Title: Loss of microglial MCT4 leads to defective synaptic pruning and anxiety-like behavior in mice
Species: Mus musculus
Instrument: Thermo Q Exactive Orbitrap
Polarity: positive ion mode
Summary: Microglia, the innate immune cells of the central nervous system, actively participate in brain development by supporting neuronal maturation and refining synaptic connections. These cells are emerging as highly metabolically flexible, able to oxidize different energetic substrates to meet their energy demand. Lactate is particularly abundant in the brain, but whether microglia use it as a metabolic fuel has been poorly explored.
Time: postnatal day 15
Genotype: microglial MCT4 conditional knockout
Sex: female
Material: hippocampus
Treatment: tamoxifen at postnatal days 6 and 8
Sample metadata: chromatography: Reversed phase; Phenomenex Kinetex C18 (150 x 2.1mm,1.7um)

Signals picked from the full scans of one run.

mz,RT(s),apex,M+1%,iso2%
774.601,161,1.9e3,-,-
792.554,161,1.8e3,-,-
867.529,161,1.8e3,-,-
510.784,161,1.5e3,-,-
356.317,161,1.4e3,-,-
89.069,161,1.4e3,-,-
564.536,161,4.1e4,42,8
546.525,161,8.2e3,-,-
98.984,161,7.0e3,-,-
800.545,161,6.1e3,-,-
369.352,161,5.8e3,-,-
830.567,161,5.6e3,-,-
89.729,161,3.2e3,-,-
466.330,161,3.0e3,-,-
820.585,161,2.7e3,-,-
602.491,161,2.5e3,-,-
350.327,161,2.3e3,-,-
864.646,161,1.9e3,-,-
84.284,163,4.4e3,-,-
409.256,163,2.7e3,-,-
84.066,163,2.5e3,-,-
547.529,163,3.9e3,-,-
83.081,164,1.4e3,-,-
89.507,165,5.1e3,-,-
586.517,165,2.4e3,-,-
69.045,165,6.0e4,-,-
73.029,165,9.4e3,-,-
338.342,166,7.2e3,-,-
89.729,166,3.8e3,-,-
85.040,166,2.3e3,-,-
478.331,166,1.8e3,-,-
730.594,166,1.3e4,-,-
90.177,166,5.4e3,-,-
424.342,166,4.2e3,-,-
780.590,166,3.9e3,-,-
771.568,166,3.7e3,-,-
795.609,166,3.1e3,-,-
408.759,166,2.6e3,-,-
85.505,166,2.3e3,-,-
87.510,166,2.2e3,-,-
381.330,166,2.1e3,-,-
90.288,166,1.4e3,-,-
69.045,167,6.0e4,-,-
89.953,167,4.4e3,-,-
849.559,167,3.5e3,-,-
866.528,167,3.3e3,-,-
412.252,167,2.9e3,-,-
87.174,167,2.6e3,-,-
92.508,167,2.2e3,-,-
650.440,167,1.8e3,-,-
90.977,167,1.4e4,-,-
84.284,167,8.0e3,-,-
122.547,167,5.8e3,-,-
85.393,167,5.1e3,-,-
411.741,167,2.3e3,-,-
132.056,167,2.3e3,-,-
80.050,167,2.1e3,-,-
302.306,167,1.8e3,-,-
494.810,167,1.5e3,-,-
782.570,168,5.6e5,49,19
732.555,168,3.5e5,-,-
256.264,168,2.3e5,16,-
808.585,168,2.1e5,51,-
806.570,168,2.0e5,55,-
496.340,168,1.8e5,28,5
758.570,168,1.6e5,45,-
153.139,168,9.0e4,-,-
84.508,168,6.7e4,-,-
706.539,168,6.4e4,44,-
834.601,168,5.7e4,-,-
788.616,168,5.3e4,42,-
812.610,168,5.1e4,-,-
776.560,168,3.3e4,51,-
729.592,168,2.6e4,-,-
81.393,168,1.9e4,-,-
731.607,168,1.7e4,-,-
90.065,168,1.5e4,-,-
87.062,168,1.4e4,-,-
746.606,168,1.2e4,54,-
841.557,168,1.1e4,-,-
89.617,168,1.0e4,-,-
837.620,168,1.0e4,-,-
89.841,168,9.4e3,-,-
718.575,168,7.1e3,-,-
81.505,168,7.1e3,-,-
84.731,168,7.1e3,-,-
768.589,168,6.4e3,-,-
794.606,168,6.0e3,-,-
87.399,168,5.9e3,-,-
703.575,168,5.7e3,-,-
89.729,168,5.7e3,-,-
754.571,168,4.2e3,39,-
860.615,168,3.6e3,-,-
78.503,168,3.1e3,-,-
91.006,168,3.1e3,-,-
478.293,168,2.9e3,-,-
87.510,168,2.6e3,-,-
224.989,168,2.6e3,-,-
81.729,168,2.5e3,-,-
92.732,168,2.4e3,-,-
429.771,168,2.4e3,-,-
611.186,168,2.3e3,-,-
702.542,168,2.2e3,-,-
87.622,168,2.0e3,-,-
818.605,168,2.0e3,-,-
429.270,168,1.9e3,-,-
123.100,168,1.7e3,-,-
221.994,168,1.6e3,-,-
65.019,168,1.6e3,-,-
701.560,168,1.5e3,-,-
74.071,168,1.9e4,-,-
110.522,168,7.1e3,-,-
838.536,168,2.8e3,-,-
431.250,168,2.2e3,-,-
83.069,168,2.1e3,-,-
864.646,168,1.8e3,-,-
138.058,169,2.1e3,-,-
120.026,169,2.0e3,-,-
84.911,169,1.6e3,-,-
265.253,169,4.1e4,-,-
247.242,169,1.4e4,-,-
70.568,169,8.1e3,-,-
128.107,169,1.7e3,-,-
110.020,170,6.7e4,-,-
114.066,170,5.1e4,-,-
84.057,170,1.7e4,-,-
622.408,170,2.4e3,-,-
86.060,170,2.3e3,-,-
146.981,171,3.9e5,-,-
104.107,171,5.6e4,-,-
798.541,171,4.1e4,39,18
103.955,171,2.6e4,-,-
840.554,171,2.4e4,-,-
820.526,171,1.5e4,-,-
848.557,171,9.5e3,50,49
267.268,171,8.9e3,-,-
375.215,171,8.1e3,-,-
84.284,171,6.2e3,-,-
755.540,171,6.0e3,-,-
217.105,171,5.6e3,-,-
518.322,171,5.3e3,-,-
822.532,171,4.5e3,-,-
395.368,171,4.3e3,-,-
528.309,171,4.3e3,-,-
847.544,171,4.1e3,-,-
842.561,171,3.9e3,-,-
155.154,171,3.6e3,-,-
534.296,171,3.6e3,-,-
410.849,171,3.2e3,-,-
882.501,171,3.1e3,-,-
760.677,171,2.9e3,-,-
326.379,171,2.6e3,-,-
233.079,171,2.3e3,-,-
326.887,171,1.9e3,-,-
87.174,171,1.8e3,-,-
594.377,171,1.7e3,-,-
770.598,171,1.7e3,-,-
130.068,171,1.6e3,-,-
764.523,171,9.6e3,53,-
805.556,171,8.8e3,-,-
770.511,171,7.2e3,69,-
207.018,171,4.1e3,-,-
211.131,171,1.8e3,-,-
172.976,172,3.4e3,-,-
781.592,172,2.2e3,-,-
146.981,172,3.3e5,-,-
86.951,172,2.2e4,-,-
558.319,172,7.4e3,-,-
89.841,172,7.1e3,-,-
81.505,172,5.3e3,-,-
87.399,172,5.2e3,-,-
208.016,172,4.8e3,-,-
736.492,172,3.5e3,46,-
769.593,172,3.5e3,-,-
728.559,172,2.8e3,-,-
84.395,172,2.8e3,-,-
81.729,172,1.7e3,-,-
109.076,172,1.7e3,-,-
679.511,172,1.6e3,-,-
153.139,173,8.9e4,-,-
610.185,173,4.6e3,-,-
148.061,173,2.9e3,-,-
87.174,173,2.8e3,-,-
141.103,173,2.8e3,-,-
702.543,173,2.6e3,-,-
133.530,173,2.4e3,-,-
766.574,173,2.4e3,-,-
165.983,173,2.1e3,-,-
98.071,173,2.1e3,-,-
386.290,173,1.7e3,-,-
127.087,173,1.6e3,-,-
120.026,173,1.5e3,-,-
86.096,173,2.1e4,-,-
106.046,173,9.0e3,-,-
74.071,174,2.4e4,-,-
226.180,174,1.2e4,-,-
411.362,174,7.0e3,35,-
106.951,174,6.1e3,-,-
228.196,174,5.7e3,-,-
89.507,174,5.3e3,-,-
244.191,174,4.2e3,-,-
89.069,174,1.7e3,-,-
69.045,174,7.7e4,-,-
114.066,174,4.2e4,-,-
383.331,174,1.2e4,31,-
110.522,174,5.3e3,-,-
85.076,174,1.5e3,-,-
144.978,175,1.0e4,-,-
381.316,175,5.6e3,24,-
342.337,176,9.6e3,-,-
162.128,176,1.6e3,-,-
369.352,176,1.3e5,28,5
798.542,176,3.7e4,-,-
820.526,176,1.8e4,-,-
770.511,176,8.4e3,-,-
846.542,176,8.0e3,-,-
359.241,176,5.9e3,-,-
837.526,176,5.4e3,-,-
763.511,176,4.5e3,-,-
530.325,176,4.0e3,-,-
426.823,176,3.4e3,-,-
84.731,176,3.3e3,-,-
89.729,176,2.8e3,-,-
872.556,176,2.7e3,-,-
797.529,176,2.5e3,-,-
85.393,176,2.1e3,-,-
113.964,176,1.7e3,-,-
88.725,176,1.6e3,-,-
123.100,176,1.4e3,-,-
105.042,177,3.0e5,-,-
270.279,177,3.7e4,18,-
106.951,177,1.1e4,-,-
244.191,177,1.0e4,-,-
173.079,177,4.9e3,-,-
144.988,177,4.2e3,-,-
189.053,177,3.0e3,-,-
101.074,177,2.5e3,-,-
260.898,177,2.1e3,-,-
228.196,177,1.4e4,-,-
226.180,177,7.4e3,-,-
152.022,177,6.1e3,-,-
370.368,177,2.3e3,-,-
156.042,178,5.0e3,-,-
153.139,179,1.4e5,-,-
104.107,179,9.1e4,-,-
110.020,179,6.4e4,-,-
86.097,179,5.0e4,-,-
79.990,179,4.9e4,-,-
84.508,179,4.5e4,-,-
122.925,179,4.4e4,-,-
799.545,179,2.1e4,34,13
105.954,179,1.9e4,-,-
90.977,179,1.8e4,-,-
274.873,179,1.5e4,-,-
258.900,179,1.4e4,-,-
762.509,179,1.2e4,-,-
821.529,179,1.1e4,-,-
84.506,179,1.1e4,-,-
836.522,179,1.0e4,-,-
848.558,179,1.0e4,46,-
90.065,179,1.0e4,-,-
124.923,179,8.8e3,-,-
242.926,179,8.4e3,-,-
844.526,179,7.9e3,56,-
206.886,179,7.4e3,-,-
89.841,179,7.3e3,-,-
190.912,179,7.2e3,-,-
788.523,179,6.7e3,47,-
290.847,179,6.6e3,-,-
199.181,179,5.5e3,-,-
84.284,179,5.1e3,-,-
90.177,179,5.0e3,-,-
89.507,179,4.9e3,-,-
601.487,179,4.6e3,-,-
824.557,179,4.6e3,-,-
866.529,179,4.4e3,-,-
256.152,179,4.3e3,-,-
87.399,179,4.1e3,-,-
342.861,179,3.8e3,-,-
89.729,179,3.6e3,-,-
102.055,179,3.5e3,-,-
164.144,179,3.4e3,-,-
478.836,179,3.3e3,-,-
89.953,179,3.3e3,-,-
226.952,179,2.9e3,-,-
284.331,179,2.8e3,-,-
442.797,179,2.8e3,-,-
174.938,179,2.7e3,-,-
136.049,179,2.7e3,-,-
795.609,179,2.5e3,-,-
276.872,179,2.5e3,-,-
198.128,179,2.4e3,-,-
99.055,179,2.4e3,-,-
81.729,179,2.2e3,-,-
772.078,179,2.2e3,-,-
233.079,179,2.1e3,-,-
326.887,179,2.0e3,-,-
562.797,179,1.9e3,-,-
78.503,179,1.9e3,-,-
92.508,179,1.9e3,-,-
130.050,179,1.8e3,-,-
87.174,179,1.8e3,-,-
139.050,179,1.8e3,-,-
748.615,179,1.8e3,-,-
394.875,179,1.8e3,-,-
826.569,179,1.7e3,-,-
87.622,179,1.6e3,-,-
75.100,179,1.5e3,-,-
334.311,179,3.3e3,-,-
152.047,179,2.8e3,-,-
187.127,180,6.6e3,-,-
550.629,180,4.5e3,38,-
110.522,180,4.4e3,-,-
81.617,180,3.8e3,-,-
272.259,180,2.0e3,-,-
292.846,180,1.9e3,-,-
726.543,180,1.8e3,-,-
755.576,180,1.4e3,-,-
136.062,180,7.6e3,-,-
256.264,180,3.6e3,-,-
410.849,180,3.4e3,-,-
510.784,180,2.5e3,-,-
794.062,180,2.1e3,-,-
736.492,180,1.9e3,-,-
116.071,180,1.9e3,-,-
86.097,181,9.7e4,-,-
366.374,181,5.7e4,26,5
102.091,181,3.8e4,-,-
342.337,181,1.2e4,-,-
118.123,181,7.5e3,-,-
105.110,181,7.1e3,-,-
298.347,181,2.0e3,-,-
132.102,181,1.5e3,-,-
284.295,181,3.2e4,-,-
84.284,182,3.6e3,-,-
296.295,182,1.6e4,-,-
84.395,182,2.0e3,-,-
178.159,182,2.0e3,-,-
860.616,182,1.7e3,-,-
116.107,183,4.7e4,-,-
111.519,183,3.9e4,-,-
384.348,183,2.0e4,23,-
338.342,183,1.2e4,30,-
102.128,183,7.3e3,-,-
109.022,183,5.5e3,-,-
93.057,183,3.8e3,-,-
406.330,183,2.4e3,-,-
129.536,183,1.6e3,-,-
90.055,183,1.6e3,-,-
170.097,183,4.0e5,12,-
110.020,183,5.3e4,-,-
171.149,183,4.0e4,10,-
111.020,183,1.9e4,-,-
84.619,183,1.9e4,-,-
84.057,183,1.8e4,-,-
125.091,183,1.3e4,-,-
102.066,183,9.9e3,-,-
87.062,183,8.6e3,-,-
207.124,183,7.5e3,-,-
110.522,183,6.2e3,-,-
84.284,183,4.8e3,-,-
190.912,183,4.7e3,-,-
89.507,183,4.3e3,-,-
84.731,183,4.2e3,-,-
643.588,183,4.2e3,34,-
81.505,183,4.0e3,-,-
81.617,183,3.5e3,-,-
89.729,183,3.1e3,-,-
89.953,183,2.8e3,-,-
224.989,183,2.8e3,-,-
151.123,183,2.7e3,-,-
397.325,183,2.6e3,-,-
85.393,183,2.3e3,-,-
81.729,183,1.8e3,-,-
601.486,183,1.8e3,-,-
87.622,183,1.5e3,-,-
84.911,184,3.0e3,-,-
211.131,184,1.6e3,-,-
101.074,185,3.6e3,-,-
152.057,185,1.6e3,-,-
84.044,185,4.1e4,-,-
628.195,185,6.0e3,-,-
98.984,185,5.2e3,-,-
100.076,185,3.5e3,-,-
144.990,185,3.5e3,-,-
101.075,185,2.9e3,-,-
130.086,185,2.4e3,-,-
125.083,185,1.8e3,-,-
139.051,185,1.6e3,-,-
144.977,186,8.4e3,-,-
399.326,186,5.5e3,-,-
102.068,186,5.2e3,-,-
81.988,186,5.0e3,-,-
801.545,186,2.7e3,-,-
115.070,186,2.5e3,-,-
87.100,186,2.3e3,-,-
148.061,186,2.3e3,-,-
213.983,186,2.3e3,-,-
126.022,186,1.6e3,-,-
432.764,187,2.2e3,-,-
